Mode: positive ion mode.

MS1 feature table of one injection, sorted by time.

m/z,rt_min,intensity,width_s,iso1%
169.979,9.80,3.6e1,12,-
102.509,9.85,3.1e1,46,-
159.967,9.88,3.0e1,17,-
149.956,9.88,4.0e1,13,-
154.989,9.89,4.7e1,27,-
110.019,9.91,6.2e1,266,-
102.014,9.94,3.6e1,39,-
346.298,9.97,7.0e1,6,-
111.986,9.97,3.1e1,5,-
182.987,9.98,3.3e1,5,-
169.980,9.98,3.2e1,5,-
141.961,9.99,5.6e1,5,-
154.985,10.00,5.6e1,6,-
149.954,10.02,4.1e1,7,-
111.984,10.02,3.5e1,18,-
111.521,10.02,3.0e1,43,-
115.968,10.03,3.4e1,4,-
191.180,10.07,3.6e1,24,-
100.509,10.08,3.1e1,31,-
135.118,10.09,3.6e1,13,-
139.987,10.10,4.0e1,13,-
158.004,10.10,1.1e2,51,-
154.991,10.10,4.7e1,8,-
154.988,10.13,4.5e1,10,-
184.990,10.16,3.0e1,6,-
135.116,10.17,3.5e1,7,-
186.957,10.21,8.0e1,6,-
141.960,10.23,7.0e1,13,-
130.968,10.24,6.9e1,56,-
151.954,10.26,2.9e1,19,-
154.993,10.27,4.2e1,10,-
135.117,10.30,3.6e1,2,-
115.966,10.30,3.2e1,47,-
186.960,10.32,7.9e1,7,-
139.988,10.34,4.3e1,18,-
111.988,10.35,3.1e1,4,-
182.969,10.36,3.7e1,5,-
102.018,10.39,3.7e1,6,-
139.992,10.43,3.7e1,18,-
113.965,10.44,8.8e1,110,-
186.960,10.45,8.1e1,19,-
154.990,10.45,5.1e1,15,-
354.287,10.49,5.8e1,15,-
111.985,10.49,3.7e1,5,-
149.953,10.56,4.5e1,4,-
354.292,10.57,6.6e1,8,-
354.286,10.58,6.3e1,18,-
128.953,10.60,7.0e1,53,-
184.988,10.61,3.3e1,9,-
141.961,10.62,6.2e1,25,-
149.953,10.67,4.9e1,5,-
368.298,10.71,3.1e1,7,-
111.521,10.74,3.5e1,23,-
149.955,10.78,4.6e1,8,-
184.983,10.81,3.5e1,5,-
158.004,10.82,8.7e1,12,-
186.960,10.82,7.8e1,21,-
151.953,10.88,3.4e1,14,-
149.956,10.92,4.7e1,5,-
184.985,10.93,4.1e1,6,-
115.967,10.94,3.3e1,22,-
111.985,10.94,3.1e1,25,-
200.202,10.95,4.4e1,24,21
141.960,10.96,5.7e1,7,-
186.963,10.97,6.6e1,4,-
149.955,11.08,4.8e1,14,-
141.962,11.10,6.9e1,24,-
128.953,11.11,5.3e1,39,-
154.992,11.14,4.3e1,26,-
186.961,11.20,8.3e1,16,-
184.985,11.20,4.6e1,16,-
115.965,11.21,3.0e1,6,-
139.989,11.25,5.1e1,37,-
200.204,11.32,3.6e1,11,-
149.954,11.34,5.4e1,22,-
186.958,11.40,7.3e1,9,-
182.974,11.41,4.8e1,4,-
158.004,11.45,9.1e1,57,-
184.988,11.46,4.4e1,24,-
141.961,11.47,6.3e1,6,-
154.991,11.47,4.4e1,7,-
186.963,11.50,7.1e1,26,-
141.964,11.56,6.4e1,11,-
366.319,11.61,2.9e1,7,-
154.992,11.62,3.3e1,7,-
396.333,11.64,3.0e1,7,-
149.955,11.75,5.4e1,21,-
154.989,11.80,3.0e1,3,-
572.436,11.81,5.8e1,12,-
396.330,11.81,4.9e1,8,-
616.465,11.81,3.9e1,5,-
366.317,11.82,3.3e1,5,-
410.350,11.84,4.2e1,9,-
423.332,11.84,3.4e1,8,-
335.283,11.85,6.0e1,5,-
141.960,11.88,5.6e1,23,-
616.469,11.88,3.6e1,6,-
529.418,11.88,3.0e1,7,-
410.356,11.92,4.4e1,4,-
151.952,11.92,3.1e1,23,-
379.303,11.95,4.9e1,7,-
141.964,11.99,6.3e1,6,-
149.953,11.99,4.6e1,8,-
111.521,11.99,4.4e1,52,-
128.954,11.99,4.1e1,3,-
153.953,11.99,3.4e1,11,-
454.375,12.00,6.6e1,19,-
586.458,12.00,3.2e1,10,-
335.278,12.01,6.6e1,24,-
184.985,12.01,4.9e1,11,-
498.398,12.01,4.2e1,4,-
498.406,12.02,5.0e1,4,-
158.004,12.04,8.2e1,56,-
586.451,12.04,3.3e1,20,42
410.349,12.05,6.1e1,10,-
366.321,12.06,5.0e1,22,-
572.438,12.09,8.2e1,18,-
143.962,12.09,3.7e1,38,-
140.997,12.10,3.1e1,14,-
141.960,12.13,5.9e1,9,-
423.330,12.13,4.3e1,15,-
424.355,12.13,2.9e1,7,-
149.956,12.15,5.2e1,12,-
186.965,12.16,5.9e1,10,-
573.443,12.16,3.2e1,18,-
542.427,12.18,4.8e1,27,-
572.439,12.18,8.4e1,10,-
529.421,12.18,4.7e1,13,-
154.981,12.20,3.7e1,5,-
498.400,12.21,6.3e1,18,37
485.390,12.21,4.8e1,32,-
141.983,12.22,3.8e1,4,-
542.434,12.23,4.1e1,3,-
410.347,12.24,7.4e1,17,29
380.326,12.24,4.5e1,17,-
401.286,12.24,4.3e1,11,-
616.463,12.24,3.9e1,6,-
467.353,12.24,3.1e1,7,-
128.954,12.25,3.2e1,10,-
396.335,12.28,7.8e1,11,36
423.335,12.28,4.8e1,7,-
467.359,12.28,3.5e1,5,-
335.278,12.29,8.0e1,12,-
454.376,12.29,7.9e1,15,-
379.304,12.29,6.8e1,12,-
149.955,12.29,5.5e1,13,-
445.316,12.29,3.4e1,13,-
424.350,12.30,3.3e1,5,-
140.999,12.30,3.0e1,5,-
366.323,12.31,6.5e1,17,-
380.333,12.31,4.8e1,12,-
141.960,12.31,4.8e1,9,-
357.261,12.31,2.9e1,8,-
410.354,12.38,4.7e1,7,-
396.333,12.39,5.1e1,2,-
182.967,12.40,4.9e1,6,-
556.436,12.40,3.6e1,4,34
498.404,12.40,3.5e1,15,-
205.088,12.41,3.4e1,4,-
279.158,12.41,3.2e1,5,-
140.996,12.46,3.2e1,20,-
644.495,12.46,3.0e1,6,-
279.162,12.46,4.5e1,9,-
468.392,12.46,3.4e1,9,-
366.324,12.47,3.2e1,9,-
572.441,12.50,3.2e1,3,-
396.338,12.51,4.3e1,5,-
484.391,12.51,6.3e1,5,-
380.322,12.53,3.5e1,9,-
279.164,12.54,4.6e1,12,-
600.476,12.54,3.7e1,3,-
223.991,12.55,3.8e1,9,-
205.087,12.58,3.5e1,7,-
149.952,12.59,5.1e1,7,-
151.952,12.59,3.3e1,26,-
424.359,12.59,3.2e1,5,-
279.157,12.60,5.2e1,6,-
556.441,12.60,5.1e1,29,-
184.986,12.61,6.4e1,37,-
440.355,12.62,6.2e1,8,-
182.970,12.63,6.3e1,7,-
103.507,12.64,3.6e1,46,-
484.386,12.65,6.2e1,37,-
572.439,12.65,3.1e1,6,-
396.332,12.66,4.8e1,3,-
335.279,12.67,3.8e1,10,-
396.344,12.70,4.5e1,2,-
600.463,12.70,3.7e1,18,-
410.357,12.71,4.3e1,6,-
512.414,12.72,5.7e1,26,-
379.305,12.72,3.0e1,14,-
153.954,12.74,3.4e1,12,-
454.380,12.76,3.9e1,6,-
468.392,12.77,4.6e1,13,-
158.004,12.78,6.6e1,61,-
572.446,12.78,3.5e1,6,-
279.159,12.79,5.2e1,8,-
205.088,12.79,4.7e1,13,-
140.996,12.79,3.5e1,17,-
186.971,12.81,5.8e1,10,-
498.396,12.81,3.2e1,9,-
396.346,12.83,4.2e1,6,-
440.360,12.84,6.6e1,23,25
165.988,12.84,3.3e1,21,-
408.362,12.85,3.2e1,7,-
165.983,12.85,2.9e1,5,-
366.326,12.86,3.4e1,7,-
498.407,12.86,3.0e1,5,-
468.385,12.87,5.4e1,11,-
223.990,12.87,4.5e1,12,-
140.999,12.87,4.1e1,4,-
454.374,12.87,3.9e1,7,-
182.965,12.88,7.2e1,21,-
102.508,12.90,5.5e1,145,-
528.416,12.90,5.2e1,4,-
424.369,12.91,3.9e1,5,-
542.426,12.94,2.9e1,8,-
498.399,12.95,3.0e1,3,-
186.977,12.95,5.2e1,4,-
410.355,12.95,5.0e1,18,-
335.278,12.95,3.3e1,4,-
408.358,12.97,3.5e1,6,-
512.411,12.98,4.6e1,4,-
143.962,12.98,4.5e1,33,-
151.949,12.98,3.0e1,6,-
528.418,13.01,4.6e1,3,-
498.401,13.01,3.2e1,11,-
380.332,13.02,3.9e1,12,-
394.352,13.03,3.2e1,6,-
572.437,13.04,3.0e1,7,-
149.955,13.05,6.4e1,47,-
223.989,13.05,5.1e1,6,-
614.484,13.05,3.9e1,5,-
186.975,13.06,5.6e1,4,-
151.953,13.06,3.9e1,19,-
468.390,13.07,4.8e1,14,-
408.365,13.08,3.1e1,5,-
512.411,13.10,4.7e1,5,-
141.000,13.10,3.2e1,6,-
394.346,13.10,3.0e1,12,-
141.988,13.11,3.8e1,5,-
165.987,13.11,3.2e1,11,-
454.382,13.13,3.9e1,3,-
149.024,13.14,4.4e1,41,-
556.433,13.14,3.3e1,8,-
335.279,13.15,3.3e1,12,-
410.359,13.16,6.1e1,13,-
468.378,13.16,5.1e1,16,-
154.975,13.16,4.4e1,5,-
153.955,13.16,3.8e1,29,-
528.415,13.17,5.0e1,15,-
141.985,13.17,4.3e1,7,-
151.954,13.18,3.8e1,6,-
484.390,13.19,5.2e1,5,-
154.971,13.20,4.0e1,13,-
125.963,13.20,3.5e1,12,-
223.991,13.21,5.4e1,18,-
512.402,13.22,4.8e1,3,-
526.434,13.22,3.7e1,8,-
396.350,13.22,5.5e1,21,-
572.449,13.22,3.3e1,6,-
424.368,13.24,4.3e1,8,-
141.984,13.24,4.2e1,5,-
223.987,13.28,4.5e1,5,-
572.442,13.28,4.3e1,8,-
151.954,13.29,4.5e1,7,-
614.478,13.29,3.7e1,4,-
380.328,13.29,3.3e1,5,-
482.402,13.30,4.3e1,11,-
498.407,13.33,3.3e1,7,-
484.386,13.34,6.7e1,22,-
186.984,13.34,5.1e1,7,-
454.381,13.34,4.6e1,10,-
149.954,13.36,6.4e1,20,-
102.128,13.36,3.7e1,34,-
366.322,13.36,3.3e1,5,-
423.352,13.36,2.9e1,3,-
614.490,13.37,3.7e1,5,-
186.974,13.38,6.3e1,5,-
140.996,13.38,5.2e1,30,-
403.235,13.38,3.9e1,4,-
182.964,13.39,7.6e1,14,-
141.985,13.39,4.9e1,4,-
526.428,13.39,4.8e1,11,-
154.974,13.39,3.8e1,3,-
424.380,13.41,5.0e1,6,-
572.448,13.44,3.5e1,6,-
436.393,13.45,3.4e1,9,-
154.969,13.46,4.9e1,15,-
141.958,13.47,3.1e1,7,-
410.368,13.49,5.9e1,9,-
422.380,13.49,3.9e1,10,-
140.995,13.50,4.9e1,4,-
528.413,13.50,4.5e1,10,55
438.381,13.50,4.0e1,5,-
408.357,13.50,3.2e1,7,-
143.962,13.51,5.9e1,37,-
335.281,13.51,3.4e1,10,-
101.071,13.52,5.7e1,53,-
153.958,13.52,3.5e1,6,-
329.159,13.53,3.9e1,7,-
438.391,13.54,4.7e1,5,-
223.985,13.55,4.3e1,4,-
434.372,13.55,3.0e1,6,-
424.378,13.55,5.1e1,4,-
436.389,13.55,4.1e1,7,-
878.651,13.55,3.6e1,13,-
454.376,13.57,4.1e1,6,-
156.992,13.60,3.2e1,3,-
498.395,13.61,3.1e1,6,-
410.361,13.61,7.1e1,22,-
141.984,13.61,6.0e1,18,-
556.436,13.62,3.8e1,4,-
412.394,13.62,3.0e1,15,-
329.163,13.63,5.1e1,7,-
482.403,13.63,4.8e1,15,-
101.070,13.63,4.6e1,4,-
572.445,13.63,3.6e1,5,-
380.331,13.63,3.2e1,3,-
571.457,13.63,3.2e1,5,-
408.369,13.64,3.7e1,10,-
403.233,13.65,1.1e2,15,33
425.216,13.65,5.0e1,13,-
468.391,13.65,5.0e1,7,-
458.171,13.65,3.4e1,9,-
424.376,13.66,6.2e1,4,-
434.275,13.66,3.6e1,5,-
454.382,13.66,3.8e1,5,-
703.544,13.66,3.6e1,6,-
186.980,13.68,6.2e1,11,-
526.429,13.68,5.2e1,15,-
790.594,13.69,7.3e1,11,-
151.952,13.69,4.5e1,46,-
639.289,13.69,4.1e1,13,-
526.436,13.70,4.8e1,4,-
396.344,13.70,4.3e1,10,-
143.961,13.71,7.2e1,12,-
834.611,13.71,5.4e1,7,-
448.391,13.71,3.0e1,11,-
398.372,13.71,2.9e1,6,-
454.372,13.72,5.3e1,4,-
335.281,13.72,3.8e1,4,-
528.413,13.72,5.1e1,8,-
747.566,13.72,3.0e1,4,-
450.407,13.73,3.5e1,15,-
436.395,13.74,4.6e1,9,-
512.415,13.75,4.7e1,11,-
113.967,13.75,3.3e1,31,-
149.955,13.76,6.3e1,49,-
878.645,13.76,3.9e1,17,-
422.371,13.76,3.7e1,4,-
380.325,13.76,3.4e1,7,-
600.471,13.76,3.0e1,15,-
746.572,13.78,7.1e1,5,-
556.445,13.78,3.5e1,5,-
438.393,13.79,6.8e1,11,-
834.623,13.79,6.2e1,30,-
703.548,13.79,4.7e1,11,-
570.459,13.80,7.0e1,15,-
396.336,13.80,3.7e1,4,-
572.440,13.80,3.7e1,8,-
452.412,13.80,3.3e1,4,-
659.510,13.81,4.4e1,4,-
422.379,13.81,3.8e1,7,-
454.374,13.82,4.1e1,4,-
243.884,13.82,3.5e1,4,-
158.002,13.82,3.1e1,18,-
335.280,13.83,3.9e1,18,-
103.507,13.83,3.7e1,95,-
790.593,13.84,7.8e1,18,-
243.887,13.84,3.8e1,12,-
436.400,13.87,5.2e1,6,-
791.602,13.88,3.9e1,15,-
835.610,13.88,3.4e1,6,-
436.393,13.88,4.8e1,7,-
158.967,13.88,4.5e1,9,-
556.445,13.88,4.4e1,14,-
394.349,13.88,3.3e1,3,-
450.411,13.90,3.5e1,9,-
570.460,13.91,9.4e1,5,-
746.567,13.92,1.1e2,35,-
424.375,13.92,6.7e1,6,-
528.415,13.92,6.7e1,13,-
512.411,13.92,4.7e1,4,-
408.366,13.92,4.4e1,9,-
616.476,13.92,3.6e1,8,-
498.402,13.92,3.5e1,8,-
410.366,13.93,6.4e1,5,-
468.390,13.93,5.7e1,15,-
340.359,13.93,3.0e1,9,-
484.387,13.94,7.2e1,28,-
440.361,13.94,6.0e1,46,-
496.428,13.94,3.4e1,8,-
482.407,13.94,6.7e1,15,-
423.353,13.94,3.6e1,7,-
412.389,13.94,3.1e1,26,-
182.965,13.95,9.1e1,37,-
482.404,13.95,6.7e1,4,-
527.437,13.95,4.3e1,9,-
615.491,13.96,4.9e1,8,-
